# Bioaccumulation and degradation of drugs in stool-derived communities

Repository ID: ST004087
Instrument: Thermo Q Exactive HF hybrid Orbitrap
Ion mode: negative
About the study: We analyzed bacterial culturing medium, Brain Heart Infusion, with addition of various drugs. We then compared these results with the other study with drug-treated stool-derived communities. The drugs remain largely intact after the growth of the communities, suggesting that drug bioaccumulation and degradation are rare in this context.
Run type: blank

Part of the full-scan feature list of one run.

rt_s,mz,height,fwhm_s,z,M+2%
48,487.951,6.8e4,4,-,-
48,90.987,6.5e4,3,-,-
48,317.023,6.0e4,11,-,-
48,178.051,5.8e4,4,-,-
48,246.078,2.3e5,6,1,-
48,182.388,2.2e5,3,-,-
48,183.780,2.1e5,3,-,-
48,184.038,1.7e5,5,-,-
48,421.091,1.5e5,6,-,-
48,301.982,1.3e5,5,-,-
48,82.953,9.6e4,7,-,-
48,91.794,8.1e4,4,-,-
48,227.973,8.0e4,8,-,-
48,311.015,7.4e4,4,-,-
48,308.998,7.0e4,71,-,-
48,149.994,6.6e4,6,-,-
48,317.043,6.6e4,4,-,-
48,83.049,6.5e4,3,-,-
48,357.135,5.3e4,2,-,-
49,226.093,2.7e5,4,-,-
49,310.952,2.1e5,7,-,-
49,268.060,1.9e5,8,-,-
49,241.041,1.4e5,9,-,-
49,272.979,1.2e5,8,-,-
49,325.073,1.1e5,6,-,-
49,72.992,1.1e5,10,-,-
49,171.007,8.7e4,9,-,-
49,136.070,8.1e4,5,-,-
49,82.070,7.9e4,6,-,-
49,345.038,7.8e4,6,-,-
49,303.108,7.7e4,4,-,-
49,381.020,7.3e4,11,-,-
49,114.055,6.7e4,8,-,-
49,174.048,2.1e5,8,-,-
49,189.057,1.9e5,6,-,-
49,319.057,1.1e5,9,-,-
49,374.010,9.0e4,7,-,-
49,279.070,8.1e4,7,-,-
49,322.081,7.9e4,6,-,-
49,327.017,7.1e4,9,-,-
49,68.013,5.9e4,9,-,-
49,122.024,5.3e4,73,-,-
49,343.021,4.2e4,5,-,-
49,171.047,2.5e5,6,-,-
49,318.984,1.9e5,9,-,-
49,429.065,1.0e5,4,-,-
49,170.050,8.3e4,3,-,-
49,289.107,7.0e4,3,-,-
49,276.992,6.2e4,7,-,-
49,135.006,5.5e4,10,-,-
49,362.993,5.2e4,3,-,-
49,96.008,5.1e4,55,-,-
49,363.876,5.1e4,6,-,-
49,201.124,4.6e4,9,-,-
50,217.052,1.9e5,7,-,-
50,271.096,1.5e5,3,-,-
50,351.124,1.5e5,5,-,-
50,133.011,1.3e5,2,-,-
50,524.926,1.0e5,2,-,-
50,88.008,9.5e4,9,-,-
50,209.078,8.1e4,2,-,-
50,202.998,7.9e4,15,-,-
50,387.027,6.6e4,12,-,-
50,273.098,6.1e4,2,-,-
50,270.100,5.9e4,2,-,-
50,165.000,5.3e4,9,-,-
50,98.955,5.2e4,21,-,-
50,207.069,4.9e4,6,-,-
50,131.071,4.7e4,60,-,-
50,61.996,4.3e4,16,-,-
50,106.040,3.6e4,9,-,-
50,75.008,1.9e5,6,-,-
50,134.013,1.0e5,4,-,-
50,152.018,6.8e4,8,-,-
50,215.092,4.9e4,5,-,-
51,213.038,7.9e4,9,-,-
51,106.016,6.2e4,7,-,-
51,112.040,4.1e4,4,-,-
51,132.012,4.0e4,6,-,-
51,244.975,2.1e5,9,-,-
51,178.018,1.6e5,5,-,-
51,107.012,1.1e5,8,-,-
51,61.009,1.1e5,8,-,-
51,262.950,6.6e4,3,-,-
51,190.879,5.2e4,7,-,-
51,130.017,4.6e4,4,-,-
51,233.064,4.6e4,6,-,-
51,216.877,4.1e4,13,-,-
51,384.845,3.7e4,2,-,-
51,368.999,3.2e4,3,-,-
52,160.935,2.4e5,14,-,-
52,151.019,8.6e4,6,-,-
52,161.026,5.3e4,4,-,-
52,85.029,5.0e4,7,-,-
52,150.026,4.4e4,6,-,-
52,195.026,3.6e4,3,-,-
52,109.008,2.8e4,2,-,-
52,73.029,2.1e5,5,-,-
52,312.965,1.1e5,3,-,-
52,191.855,5.1e4,35,-,-
